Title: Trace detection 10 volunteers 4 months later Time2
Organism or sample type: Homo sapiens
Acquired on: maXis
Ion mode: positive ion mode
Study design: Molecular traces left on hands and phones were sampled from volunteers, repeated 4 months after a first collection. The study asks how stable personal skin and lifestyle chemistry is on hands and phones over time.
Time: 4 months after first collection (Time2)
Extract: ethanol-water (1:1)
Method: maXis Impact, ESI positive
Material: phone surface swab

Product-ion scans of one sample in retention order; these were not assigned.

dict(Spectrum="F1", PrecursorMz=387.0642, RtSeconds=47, peaks=[(130.107,516),(147.063,460),(161.026,421),(177.088,476),(199.089,397),(201.010,563),(209.099,460),(211.100,984),(212.102,1000),(213.008,428),(213.076,405),(213.112,428),(214.125,437),(222.012,500),(227.100,397),(241.106,413),(257.069,484),(271.062,508),(277.065,516),(300.097,460),(341.083,460),(359.063,476)])

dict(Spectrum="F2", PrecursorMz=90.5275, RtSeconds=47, peaks=[(76.517,378),(79.018,890),(81.628,330),(88.001,177),(88.024,1000),(88.532,340),(90.527,660)])

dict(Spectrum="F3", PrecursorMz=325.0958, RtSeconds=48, peaks=[(87.048,869),(133.056,645),(145.057,619),(147.107,737),(160.118,816),(164.066,816),(181.136,619),(191.034,724),(195.062,737),(197.075,790),(251.076,1000),(257.002,645),(257.043,658),(259.086,790),(260.058,671),(279.095,750),(305.064,750),(305.102,698),(310.009,619),(310.135,671),(323.064,684),(323.117,619)])

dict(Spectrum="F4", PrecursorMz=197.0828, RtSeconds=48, peaks=[(116.974,146),(120.081,127),(127.013,110),(142.083,160),(150.091,167),(151.038,141),(155.009,87),(157.997,85),(165.061,23),(169.019,136),(170.017,108),(171.197,33),(180.947,85),(181.091,106),(183.005,85),(185.962,73),(186.889,63),(197.080,1000)])

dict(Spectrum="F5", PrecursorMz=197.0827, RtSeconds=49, peaks=[(86.095,112),(95.089,108),(98.979,67),(110.005,75),(114.031,97),(131.965,95),(139.042,90),(139.068,84),(141.106,93),(147.046,84),(153.963,97),(156.029,114),(156.076,71),(157.050,80),(171.119,88),(178.114,69),(179.077,95),(179.101,80),(180.066,62),(187.066,103),(190.023,78),(197.079,1000)])

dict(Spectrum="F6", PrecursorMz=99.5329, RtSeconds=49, peaks=[(77.997,970),(79.018,1000),(80.993,576),(82.017,894),(88.023,1000),(97.009,955),(97.032,773)])

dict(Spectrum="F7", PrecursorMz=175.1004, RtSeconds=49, peaks=[(97.074,215),(100.113,211),(100.993,273),(102.015,223),(111.047,277),(111.082,360),(115.076,240),(126.034,240),(129.060,256),(132.045,260),(138.028,277),(138.075,244),(139.076,355),(144.050,256),(152.057,285),(153.987,277),(154.036,236),(157.087,1000),(158.092,293),(164.012,293),(165.071,223),(175.100,550)])

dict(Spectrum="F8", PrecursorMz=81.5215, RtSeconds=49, peaks=[(79.016,1000),(79.091,138)])

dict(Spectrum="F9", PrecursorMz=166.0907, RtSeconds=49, peaks=[(84.962,120),(85.060,154),(106.018,187),(108.035,193),(112.031,145),(117.090,184),(118.024,154),(120.082,1000),(121.088,179),(122.034,162),(125.053,196),(125.984,262),(126.977,84),(133.056,182),(139.012,109),(144.003,134),(145.052,179),(146.049,142),(148.978,198),(149.063,129),(150.096,115),(166.087,625)])

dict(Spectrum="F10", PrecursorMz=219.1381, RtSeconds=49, peaks=[(95.051,209),(110.070,201),(125.985,271),(126.993,193),(127.042,188),(132.102,250),(156.071,184),(158.154,221),(159.967,242),(162.012,246),(170.994,246),(171.987,246),(176.119,246),(178.013,197),(181.002,266),(194.074,221),(195.060,205),(196.851,221),(197.055,197),(201.003,229),(202.107,217),(219.137,1000)])

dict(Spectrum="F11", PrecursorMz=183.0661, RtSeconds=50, peaks=[(86.096,625),(97.966,991),(98.959,548),(113.963,491),(116.971,894),(127.977,558),(136.920,567),(137.134,520),(140.952,462),(141.958,1000),(143.959,596),(151.023,558),(152.033,529),(155.026,520),(159.967,894),(162.004,481),(163.062,644),(163.953,520),(164.052,500),(165.059,654),(169.040,567),(172.078,529)])

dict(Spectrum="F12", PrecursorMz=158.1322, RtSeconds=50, peaks=[(89.054,46),(95.047,38),(95.089,32),(97.097,19),(111.043,30),(111.079,57),(112.087,1000),(112.115,31),(113.024,37),(113.089,141),(113.963,11),(117.962,50),(122.071,40),(125.020,42),(125.035,55),(125.067,36),(128.958,32),(137.129,20),(139.075,38),(141.098,103),(146.058,47),(158.128,466)])
